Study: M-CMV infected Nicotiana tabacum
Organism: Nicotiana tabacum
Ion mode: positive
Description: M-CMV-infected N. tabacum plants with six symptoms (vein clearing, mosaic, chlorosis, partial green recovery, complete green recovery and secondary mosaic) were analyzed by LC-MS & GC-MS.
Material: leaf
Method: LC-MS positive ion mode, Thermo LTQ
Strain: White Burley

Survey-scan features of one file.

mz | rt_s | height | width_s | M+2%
588.0 | 307 | 1.1e4 | 5 | -
460.3 | 308 | 6.0e4 | 2 | -
502.4 | 308 | 4.4e4 | 1 | -
331.4 | 308 | 4.0e4 | 5 | -
415.3 | 308 | 4.0e4 | 2 | -
866.7 | 308 | 3.5e4 | 3 | -
474.3 | 308 | 3.1e4 | 2 | -
880.7 | 308 | 2.8e4 | 4 | -
453.4 | 308 | 2.7e4 | 2 | -
578.3 | 308 | 2.0e4 | 2 | -
615.4 | 308 | 2.0e4 | 7 | -
791.9 | 308 | 2.0e4 | 2 | -
855.1 | 308 | 1.8e4 | 2 | -
505.2 | 308 | 1.5e4 | 5 | -
445.2 | 308 | 1.3e4 | 5 | -
447.4 | 308 | 1.3e4 | 12 | -
742.7 | 308 | 1.2e4 | 5 | -
455.6 | 308 | 1.2e4 | 4 | -
759.2 | 308 | 6.1e4 | 2 | 21
668.2 | 308 | 3.7e4 | 3 | -
253.3 | 308 | 3.7e4 | 2 | -
231.2 | 308 | 3.0e4 | 3 | -
440.6 | 308 | 2.6e4 | 3 | -
247.3 | 308 | 2.6e4 | 2 | -
794.2 | 308 | 2.3e4 | 3 | -
489.3 | 308 | 1.7e4 | 2 | -
800.9 | 308 | 1.6e4 | 3 | -
430.5 | 308 | 1.3e4 | 4 | -
369.4 | 308 | 1.3e4 | 7 | -
783.5 | 308 | 1.2e4 | 5 | -
673.5 | 309 | 5.4e4 | 5 | -
239.2 | 309 | 4.7e4 | 3 | -
664.0 | 309 | 3.9e4 | 3 | -
665.1 | 309 | 3.6e4 | 2 | -
352.2 | 309 | 2.8e4 | 2 | -
336.6 | 309 | 2.7e4 | 2 | -
269.3 | 309 | 2.6e4 | 6 | -
211.2 | 309 | 1.9e4 | 16 | -
725.2 | 309 | 1.6e4 | 3 | -
834.5 | 309 | 1.5e4 | 7 | -
335.4 | 309 | 4.3e4 | 3 | -
295.6 | 309 | 4.0e4 | 4 | -
326.2 | 309 | 3.4e4 | 2 | -
964.9 | 309 | 1.8e4 | 5 | -
651.5 | 309 | 1.8e4 | 2 | -
665.4 | 309 | 1.6e4 | 6 | -
162.1 | 309 | 1.2e4 | 8 | -
766.4 | 309 | 1.2e4 | 3 | -
678.6 | 309 | 1.1e4 | 7 | -
617.5 | 310 | 5.8e4 | 2 | -
275.2 | 310 | 4.6e4 | 2 | -
904.0 | 310 | 3.7e4 | 6 | -
965.7 | 310 | 3.1e4 | 2 | -
256.3 | 310 | 2.4e4 | 2 | -
257.2 | 310 | 2.3e4 | 2 | -
553.6 | 310 | 2.1e4 | 2 | -
172.2 | 310 | 1.6e4 | 2 | -
860.8 | 310 | 1.5e4 | 5 | -
960.7 | 310 | 1.2e4 | 3 | -
443.1 | 310 | 5.1e4 | 1 | -
696.2 | 310 | 4.4e4 | 3 | -
710.2 | 310 | 3.2e4 | 1 | -
967.8 | 310 | 2.6e4 | 2 | -
219.2 | 310 | 1.5e4 | 13 | -
707.3 | 310 | 1.2e4 | 7 | -
961.7 | 310 | 1.2e4 | 3 | -
313.4 | 310 | 2.3e4 | 3 | -
699.4 | 311 | 2.3e4 | 3 | -
721.6 | 311 | 1.7e4 | 3 | -
878.7 | 311 | 1.6e4 | 7 | -
666.3 | 311 | 4.3e4 | 3 | -
413.3 | 311 | 3.7e4 | 2 | -
404.1 | 311 | 3.4e4 | 2 | -
259.4 | 311 | 1.8e4 | 8 | -
596.3 | 311 | 1.2e4 | 3 | -
694.4 | 311 | 1.2e4 | 8 | -
464.2 | 312 | 4.8e4 | 3 | -
469.4 | 312 | 3.8e4 | 2 | -
243.4 | 312 | 3.8e4 | 3 | -
229.2 | 312 | 3.7e4 | 3 | -
238.1 | 312 | 3.5e4 | 2 | -
906.2 | 312 | 2.7e4 | 3 | -
409.4 | 312 | 2.7e4 | 3 | -
387.4 | 312 | 2.5e4 | 3 | -
401.4 | 312 | 1.7e4 | 2 | -
744.5 | 312 | 1.4e4 | 3 | -
955.2 | 312 | 1.4e4 | 3 | -
315.3 | 312 | 3.2e4 | 2 | -
228.1 | 312 | 2.5e4 | 5 | -
524.2 | 312 | 2.1e4 | 2 | -
468.6 | 312 | 2.1e4 | 2 | -
489.5 | 312 | 2.1e4 | 3 | -
233.3 | 312 | 1.9e4 | 6 | -
408.5 | 312 | 1.9e4 | 3 | -
716.5 | 312 | 1.8e4 | 5 | -
767.3 | 312 | 1.2e4 | 5 | -
425.0 | 312 | 1.1e4 | 3 | -
309.4 | 312 | 3.2e4 | 3 | -
260.2 | 312 | 2.6e4 | 2 | -
484.4 | 312 | 2.1e4 | 6 | -
693.5 | 312 | 1.3e4 | 5 | -
969.5 | 312 | 1.1e4 | 2 | -
289.3 | 313 | 5.7e4 | 3 | -
271.3 | 313 | 5.4e4 | 3 | -
299.3 | 313 | 3.9e4 | 2 | -
407.4 | 313 | 3.8e4 | 5 | -
368.5 | 313 | 3.2e4 | 2 | -
686.8 | 313 | 2.7e4 | 5 | -
882.1 | 313 | 2.6e4 | 8 | -
794.7 | 313 | 2.5e4 | 3 | -
265.3 | 313 | 2.2e4 | 5 | -
350.4 | 313 | 1.5e4 | 3 | -
738.0 | 313 | 1.3e4 | 7 | -
826.1 | 313 | 1.1e4 | 7 | -
376.2 | 313 | 5.7e4 | 4 | -
591.6 | 313 | 3.7e4 | 2 | -
349.4 | 313 | 2.0e4 | 4 | -
975.6 | 313 | 1.8e4 | 3 | -
902.8 | 313 | 1.5e4 | 4 | -
739.6 | 313 | 1.3e4 | 7 | -
973.8 | 313 | 1.3e4 | 2 | -
897.5 | 313 | 1.1e4 | 4 | -
344.2 | 314 | 5.5e4 | 3 | -
457.2 | 314 | 5.4e4 | 2 | -
700.8 | 314 | 3.9e4 | 2 | -
381.4 | 314 | 3.1e4 | 3 | -
882.3 | 314 | 2.3e4 | 6 | -
993.7 | 314 | 1.5e4 | 3 | -
382.3 | 314 | 1.5e4 | 5 | -
877.9 | 314 | 1.4e4 | 3 | -
813.0 | 314 | 1.3e4 | 4 | -
738.7 | 314 | 1.2e4 | 2 | -
863.2 | 314 | 2.2e4 | 4 | -
645.0 | 314 | 2.2e4 | 6 | -
262.2 | 314 | 1.9e4 | 7 | -
716.1 | 314 | 1.2e4 | 2 | -
375.4 | 314 | 6.7e4 | 4 | -
904.2 | 314 | 5.2e4 | 6 | -
397.2 | 314 | 4.1e4 | 2 | -
383.2 | 314 | 3.6e4 | 2 | -
355.2 | 314 | 3.1e4 | 5 | -
682.8 | 314 | 2.9e4 | 5 | -
485.5 | 314 | 2.7e4 | 2 | -
263.4 | 314 | 2.0e4 | 5 | -
858.9 | 314 | 1.5e4 | 6 | -
717.6 | 314 | 1.3e4 | 21 | -
364.2 | 314 | 1.2e4 | 9 | -
302.3 | 315 | 5.6e4 | 2 | -
321.3 | 315 | 4.1e4 | 6 | -
623.6 | 315 | 3.7e4 | 2 | 27
309.4 | 315 | 3.3e4 | 2 | -
362.3 | 315 | 2.9e4 | 4 | -
315.3 | 315 | 2.9e4 | 2 | -
363.4 | 315 | 2.4e4 | 2 | -
369.4 | 315 | 2.4e4 | 2 | -
267.3 | 315 | 2.2e4 | 3 | -
601.4 | 315 | 1.8e4 | 2 | -
414.4 | 315 | 1.5e4 | 4 | -
399.3 | 315 | 1.3e4 | 4 | -
411.4 | 315 | 1.2e4 | 4 | -
767.5 | 315 | 1.2e4 | 5 | -
299.3 | 315 | 5.1e4 | 2 | -
295.2 | 315 | 5.0e4 | 2 | -
293.4 | 315 | 2.9e4 | 3 | -
854.2 | 315 | 2.8e4 | 5 | -
277.3 | 315 | 2.2e4 | 3 | -
373.5 | 315 | 2.2e4 | 6 | -
883.5 | 315 | 2.1e4 | 3 | -
887.8 | 315 | 1.9e4 | 8 | -
264.2 | 315 | 1.6e4 | 4 | -
857.3 | 315 | 1.4e4 | 3 | -
790.9 | 315 | 1.3e4 | 5 | -
688.8 | 315 | 1.1e4 | 4 | -
724.4 | 316 | 5.1e4 | 2 | -
307.2 | 316 | 4.2e4 | 3 | -
929.1 | 316 | 1.4e4 | 2 | -
705.9 | 316 | 1.2e4 | 3 | -
874.8 | 316 | 1.1e4 | 2 | -
483.4 | 316 | 3.2e4 | 2 | -
903.3 | 316 | 2.8e4 | 3 | -
385.2 | 316 | 2.1e4 | 6 | -
308.3 | 316 | 1.9e4 | 6 | -
664.0 | 316 | 1.8e4 | 4 | -
927.5 | 316 | 1.7e4 | 4 | -
765.6 | 316 | 1.4e4 | 3 | -
664.6 | 316 | 1.3e4 | 9 | -
552.6 | 316 | 1.2e4 | 3 | -
797.7 | 316 | 1.2e4 | 3 | -
881.2 | 317 | 4.9e4 | 6 | -
766.2 | 317 | 2.7e4 | 7 | -
336.4 | 317 | 2.2e4 | 3 | -
285.2 | 317 | 1.9e4 | 2 | -
261.3 | 317 | 1.7e4 | 10 | -
851.8 | 317 | 1.5e4 | 2 | -
673.4 | 317 | 5.7e4 | 2 | 20
681.6 | 317 | 3.2e4 | 3 | -
118.1 | 317 | 2.0e4 | 3 | -
492.4 | 317 | 1.9e4 | 2 | -
639.9 | 317 | 1.8e4 | 3 | -
493.3 | 317 | 1.6e4 | 3 | -
283.3 | 317 | 1.4e4 | 9 | -
768.6 | 317 | 1.3e4 | 4 | -
106.9 | 317 | 1.3e4 | 5 | -
718.1 | 317 | 1.3e4 | 3 | -
856.2 | 317 | 1.2e4 | 5 | -
130.0 | 317 | 1.2e4 | 4 | -
913.9 | 317 | 1.2e4 | 2 | -
384.2 | 317 | 5.3e4 | 4 | -
389.5 | 317 | 2.6e4 | 2 | -
617.5 | 317 | 2.3e4 | 2 | -
162.1 | 317 | 1.5e4 | 4 | -
383.5 | 317 | 1.4e4 | 2 | -
930.7 | 317 | 1.4e4 | 9 | -
685.5 | 317 | 1.3e4 | 4 | -
934.6 | 317 | 1.2e4 | 4 | -
683.8 | 317 | 1.2e4 | 3 | -
642.8 | 318 | 3.1e4 | 2 | -
876.0 | 318 | 1.4e4 | 5 | -
792.8 | 318 | 1.3e4 | 10 | -
899.7 | 318 | 1.3e4 | 3 | -
615.8 | 318 | 1.1e4 | 5 | -
374.3 | 318 | 1.1e4 | 8 | -
526.7 | 318 | 2.5e4 | 1 | -
901.6 | 318 | 1.6e4 | 3 | -
118.9 | 318 | 1.4e4 | 4 | -
527.7 | 318 | 1.4e4 | 4 | -
596.4 | 318 | 1.4e4 | 7 | -
159.0 | 319 | 4.2e4 | 10 | -
284.3 | 319 | 1.8e4 | 2 | -
791.8 | 319 | 1.5e4 | 10 | -
920.9 | 319 | 1.4e4 | 3 | -
868.1 | 319 | 1.1e4 | 5 | -
277.3 | 319 | 1.8e4 | 3 | -
516.3 | 319 | 1.2e4 | 3 | -
338.0 | 319 | 4.4e4 | 4 | -
576.9 | 319 | 3.6e4 | 1 | -
312.1 | 319 | 2.6e4 | 2 | -
607.0 | 319 | 2.3e4 | 4 | -
594.7 | 319 | 1.8e4 | 2 | -
687.6 | 320 | 4.0e4 | 2 | -
440.9 | 320 | 3.0e4 | 3 | -
615.4 | 320 | 1.5e4 | 5 | -
483.6 | 320 | 1.3e4 | 4 | -
606.0 | 320 | 1.2e4 | 2 | -
220.2 | 320 | 1.2e4 | 13 | -
323.3 | 320 | 6.0e4 | 3 | -
293.3 | 320 | 5.3e4 | 3 | -
879.6 | 320 | 5.3e4 | 4 | -
559.4 | 320 | 3.7e4 | 2 | -
635.4 | 320 | 2.2e4 | 1 | -
621.5 | 320 | 2.0e4 | 5 | -
600.0 | 320 | 2.0e4 | 5 | -
442.1 | 320 | 1.9e4 | 3 | -
789.8 | 320 | 1.8e4 | 13 | -
595.3 | 320 | 1.6e4 | 4 | -
478.6 | 320 | 1.4e4 | 4 | -
380.0 | 320 | 1.3e4 | 2 | -
953.7 | 320 | 1.2e4 | 5 | -
927.8 | 320 | 1.2e4 | 8 | -
390.0 | 320 | 1.1e4 | 2 | -
347.4 | 321 | 3.2e4 | 2 | -
601.2 | 321 | 2.5e4 | 2 | -
878.3 | 321 | 2.3e4 | 8 | -
622.7 | 321 | 2.3e4 | 3 | -
368.3 | 321 | 2.1e4 | 3 | -
599.0 | 321 | 2.0e4 | 4 | -
282.3 | 321 | 1.6e4 | 8 | -
342.4 | 321 | 1.1e4 | 6 | -
554.8 | 321 | 5.3e4 | 3 | -
867.7 | 321 | 1.5e4 | 10 | -
415.2 | 321 | 1.1e4 | 3 | -
421.5 | 322 | 4.0e4 | 3 | -
274.2 | 322 | 2.3e4 | 5 | -
705.7 | 322 | 1.9e4 | 4 | -
885.1 | 322 | 1.8e4 | 2 | -
902.1 | 322 | 1.4e4 | 3 | -
445.5 | 322 | 1.2e4 | 5 | -
200.1 | 322 | 2.4e4 | 3 | -
244.3 | 322 | 2.0e4 | 5 | -
888.8 | 322 | 1.5e4 | 3 | -
550.8 | 322 | 5.4e4 | 2 | 22
641.9 | 322 | 1.6e4 | 7 | -
359.6 | 322 | 1.5e4 | 3 | -
969.7 | 322 | 1.4e4 | 5 | -
423.3 | 322 | 1.1e4 | 4 | -
890.9 | 322 | 1.1e4 | 3 | -
386.2 | 323 | 2.0e4 | 3 | -
392.3 | 323 | 1.8e4 | 4 | -
634.5 | 323 | 1.7e4 | 5 | -
821.0 | 323 | 1.5e4 | 3 | -
925.9 | 323 | 1.4e4 | 6 | -
957.8 | 323 | 1.3e4 | 4 | -
611.4 | 323 | 1.2e4 | 3 | -
536.2 | 323 | 1.2e4 | 4 | -
268.4 | 323 | 1.1e4 | 2 | -
321.4 | 323 | 3.8e4 | 3 | -
369.4 | 323 | 3.7e4 | 2 | -
308.3 | 323 | 3.7e4 | 4 | -
320.4 | 323 | 3.0e4 | 5 | -
404.2 | 323 | 2.9e4 | 4 | -
360.2 | 323 | 2.3e4 | 5 | -
319.5 | 323 | 2.1e4 | 4 | -
693.4 | 323 | 2.0e4 | 3 | -
313.3 | 323 | 2.0e4 | 4 | -
834.9 | 323 | 1.8e4 | 4 | -
882.7 | 323 | 1.8e4 | 5 | -
793.7 | 323 | 1.5e4 | 5 | -
930.3 | 323 | 1.5e4 | 3 | -
864.7 | 323 | 1.2e4 | 2 | -
597.4 | 323 | 1.2e4 | 8 | -
595.9 | 323 | 1.1e4 | 4 | -
767.3 | 324 | 4.6e4 | 2 | -
901.8 | 324 | 3.2e4 | 3 | -
903.1 | 324 | 3.2e4 | 3 | -
387.3 | 324 | 2.7e4 | 5 | -
230.2 | 324 | 2.3e4 | 4 | -
878.6 | 324 | 2.1e4 | 11 | -
275.3 | 324 | 1.8e4 | 5 | -
276.4 | 324 | 1.6e4 | 6 | -
353.4 | 324 | 1.5e4 | 2 | -
963.7 | 324 | 1.3e4 | 9 | -
791.6 | 324 | 1.3e4 | 3 | -
246.3 | 324 | 1.2e4 | 5 | -
265.3 | 324 | 1.1e4 | 8 | -
640.9 | 324 | 1.1e4 | 9 | -
960.4 | 324 | 6.7e4 | 4 | -
558.7 | 324 | 2.2e4 | 3 | -
852.7 | 324 | 2.2e4 | 5 | -
396.5 | 324 | 2.0e4 | 4 | -
861.7 | 324 | 1.9e4 | 4 | -
232.3 | 324 | 1.8e4 | 2 | -
857.7 | 324 | 1.8e4 | 4 | -
640.5 | 324 | 1.5e4 | 10 | -
257.3 | 324 | 1.3e4 | 8 | -
567.2 | 324 | 1.2e4 | 5 | -
578.5 | 325 | 6.9e4 | 2 | -
906.2 | 325 | 5.7e4 | 3 | -
231.3 | 325 | 5.2e4 | 2 | -
638.6 | 325 | 5.2e4 | 2 | -
766.2 | 325 | 4.0e4 | 6 | -
601.4 | 325 | 3.5e4 | 3 | -
465.0 | 325 | 3.4e4 | 3 | -
409.2 | 325 | 3.3e4 | 2 | -
607.0 | 325 | 3.1e4 | 2 | -
911.7 | 325 | 2.9e4 | 3 | -
854.1 | 325 | 2.6e4 | 5 | -
179.2 | 325 | 2.6e4 | 3 | -
245.3 | 325 | 2.5e4 | 3 | -
352.3 | 325 | 2.2e4 | 2 | -
651.8 | 325 | 2.2e4 | 3 | -
719.1 | 325 | 2.2e4 | 2 | -
859.8 | 325 | 2.1e4 | 17 | -
233.3 | 325 | 2.1e4 | 3 | -
863.5 | 325 | 2.1e4 | 4 | -
823.8 | 325 | 1.8e4 | 2 | -
600.5 | 325 | 1.8e4 | 3 | -
407.2 | 325 | 1.7e4 | 5 | -
189.2 | 325 | 1.7e4 | 3 | -
868.1 | 325 | 1.7e4 | 3 | -
408.2 | 325 | 1.6e4 | 8 | -
697.2 | 325 | 1.6e4 | 3 | -
835.9 | 325 | 1.5e4 | 1 | -
677.9 | 325 | 1.4e4 | 1 | -
425.5 | 325 | 1.4e4 | 2 | -
349.4 | 325 | 1.4e4 | 7 | -
807.7 | 325 | 1.3e4 | 2 | -
177.2 | 325 | 1.3e4 | 2 | -
415.5 | 325 | 1.3e4 | 2 | -
406.4 | 325 | 1.1e4 | 5 | -
300.3 | 325 | 4.9e4 | 5 | -
321.2 | 325 | 3.9e4 | 2 | -
651.1 | 325 | 2.6e4 | 3 | -
215.3 | 325 | 2.5e4 | 3 | -
541.5 | 325 | 2.3e4 | 2 | -
770.9 | 325 | 2.3e4 | 3 | -
481.7 | 325 | 1.8e4 | 1 | -
946.9 | 325 | 1.6e4 | 4 | -
704.6 | 325 | 1.6e4 | 7 | -
625.4 | 325 | 1.5e4 | 3 | -
401.8 | 325 | 1.4e4 | 2 | -
479.8 | 326 | 4.1e4 | 2 | -
92.3 | 326 | 1.3e4 | 6 | -
924.0 | 326 | 2.3e4 | 6 | -
390.5 | 326 | 1.8e4 | 4 | -
667.9 | 326 | 1.5e4 | 3 | -
620.7 | 326 | 1.4e4 | 2 | -
795.6 | 326 | 1.2e4 | 3 | -
611.0 | 326 | 1.1e4 | 4 | -
345.4 | 327 | 6.6e4 | 2 | -
885.0 | 327 | 3.6e4 | 2 | -
264.2 | 327 | 1.3e4 | 3 | -
348.2 | 327 | 2.5e4 | 2 | -
533.4 | 327 | 2.4e4 | 4 | -
258.3 | 327 | 1.8e4 | 3 | -
395.4 | 327 | 1.6e4 | 6 | -
239.2 | 327 | 1.6e4 | 8 | -
605.3 | 327 | 1.5e4 | 4 | -
976.6 | 327 | 1.4e4 | 3 | -
867.8 | 327 | 1.1e4 | 7 | -
902.6 | 327 | 3.2e4 | 8 | -
